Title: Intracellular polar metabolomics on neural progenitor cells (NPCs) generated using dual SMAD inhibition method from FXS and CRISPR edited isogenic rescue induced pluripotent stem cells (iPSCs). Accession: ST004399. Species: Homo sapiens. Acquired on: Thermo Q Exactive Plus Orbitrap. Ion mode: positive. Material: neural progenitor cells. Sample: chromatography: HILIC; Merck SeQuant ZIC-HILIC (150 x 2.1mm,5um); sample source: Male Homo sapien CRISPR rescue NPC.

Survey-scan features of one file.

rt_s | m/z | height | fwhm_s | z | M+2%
174 | 305.099 | 1.6e5 | 79 | - | -
174 | 379.136 | 1.4e5 | 91 | - | -
174 | 210.112 | 6.3e4 | 24 | - | -
174 | 341.061 | 6.1e4 | 13 | - | -
174 | 192.113 | 5.8e4 | 22 | - | -
174 | 126.077 | 5.5e4 | 16 | - | -
174 | 270.109 | 5.5e4 | 12 | - | -
175 | 298.096 | 4.2e5 | 20 | - | -
175 | 105.111 | 3.7e5 | 182 | - | -
175 | 349.183 | 1.6e5 | 63 | - | -
175 | 171.185 | 1.4e5 | 26 | - | -
175 | 256.175 | 1.3e5 | 93 | - | -
175 | 423.162 | 1.1e5 | 30 | - | -
175 | 284.178 | 1.1e5 | 60 | - | -
175 | 546.487 | 1.0e5 | 79 | - | -
175 | 451.193 | 9.3e4 | 27 | - | -
175 | 150.112 | 8.8e4 | 12 | - | -
175 | 166.040 | 7.4e4 | 26 | - | -
175 | 120.091 | 4.9e4 | 6 | - | -
175 | 150.055 | 4.8e4 | 20 | - | -
177 | 298.186 | 2.4e5 | 83 | - | -
177 | 122.086 | 7.6e4 | 23 | - | -
177 | 223.015 | 6.0e4 | 7 | - | -
178 | 221.017 | 1.5e5 | 23 | - | -
178 | 296.044 | 1.0e5 | 20 | - | -
178 | 119.084 | 8.4e4 | 23 | - | -
178 | 163.112 | 7.9e4 | 24 | - | -
180 | 231.084 | 7.0e4 | 17 | - | -
181 | 178.114 | 1.7e5 | 17 | - | -
181 | 304.300 | 9.8e4 | 22 | - | -
181 | 140.070 | 8.4e4 | 22 | - | -
181 | 208.022 | 5.7e4 | 19 | - | -
183 | 179.119 | 1.0e5 | 32 | - | -
183 | 410.186 | 9.8e4 | 63 | - | -
183 | 322.134 | 8.5e4 | 76 | - | -
183 | 175.097 | 8.5e4 | 175 | - | -
183 | 222.116 | 8.3e4 | 33 | - | -
183 | 208.108 | 7.0e4 | 16 | - | -
183 | 384.222 | 6.7e4 | 29 | - | -
183 | 472.275 | 5.4e4 | 33 | - | -
184 | 358.207 | 2.3e5 | 65 | - | -
184 | 673.340 | 8.8e4 | 37 | - | -
184 | 194.129 | 7.4e4 | 26 | - | -
184 | 180.102 | 6.0e4 | 46 | - | -
184 | 214.099 | 5.9e4 | 20 | - | -
184 | 73.085 | 5.7e4 | 14 | - | -
186 | 303.141 | 7.4e4 | 43 | - | -
186 | 717.366 | 6.2e4 | 14 | - | -
187 | 208.154 | 8.5e4 | 23 | - | -
187 | 122.086 | 7.0e4 | 22 | - | -
187 | 207.124 | 5.3e4 | 9 | - | -
187 | 757.360 | 5.0e4 | 6 | - | -
188 | 319.115 | 1.4e5 | 63 | - | -
188 | 289.125 | 1.4e5 | 80 | - | -
188 | 254.159 | 1.3e5 | 88 | - | -
188 | 333.152 | 1.1e5 | 86 | - | -
188 | 301.205 | 8.9e4 | 88 | - | -
188 | 230.102 | 5.6e4 | 26 | - | -
188 | 154.050 | 5.3e4 | 11 | - | -
188 | 223.165 | 4.5e4 | 20 | - | -
190 | 314.180 | 2.1e5 | 65 | - | -
190 | 349.125 | 1.9e5 | 65 | - | -
190 | 136.076 | 6.7e4 | 10 | - | -
190 | 206.102 | 5.8e4 | 30 | - | -
190 | 261.121 | 5.6e4 | 33 | - | -
191 | 150.128 | 1.6e5 | 52 | - | -
191 | 297.154 | 1.3e5 | 55 | - | -
191 | 87.044 | 1.3e5 | 115 | - | -
191 | 355.063 | 1.1e5 | 14 | - | -
191 | 182.048 | 8.2e4 | 24 | - | -
191 | 127.050 | 6.9e4 | 46 | - | -
191 | 281.116 | 6.6e4 | 30 | - | -
191 | 235.118 | 5.6e4 | 16 | - | -
191 | 386.201 | 5.2e4 | 11 | - | -
193 | 120.091 | 7.4e4 | 37 | - | -
193 | 310.114 | 7.1e4 | 57 | - | -
193 | 213.160 | 7.0e4 | 111 | - | -
193 | 147.055 | 6.5e4 | 10 | - | -
193 | 124.052 | 6.4e4 | 14 | - | -
193 | 255.155 | 6.0e4 | 11 | - | -
193 | 130.050 | 5.2e4 | 27 | - | -
194 | 101.060 | 5.8e4 | 11 | - | -
194 | 169.133 | 5.4e4 | 14 | - | -
196 | 311.170 | 8.4e4 | 27 | - | -
196 | 97.040 | 7.9e4 | 13 | - | -
196 | 250.987 | 7.2e4 | 91 | - | -
196 | 139.098 | 5.9e4 | 13 | - | -
196 | 326.181 | 5.3e4 | 14 | - | -
197 | 335.110 | 1.9e5 | 62 | - | -
197 | 240.152 | 1.3e5 | 65 | - | -
197 | 219.123 | 9.6e4 | 85 | - | -
197 | 186.222 | 9.4e4 | 20 | - | -
197 | 319.136 | 8.8e4 | 60 | - | -
197 | 255.243 | 6.6e4 | 46 | - | -
197 | 195.088 | 6.2e4 | 32 | - | -
197 | 164.118 | 5.4e4 | 14 | - | -
197 | 122.096 | 5.1e4 | 13 | - | -
197 | 251.096 | 4.9e4 | 20 | - | -
198 | 179.119 | 1.6e5 | 27 | - | -
198 | 267.144 | 1.3e5 | 75 | - | -
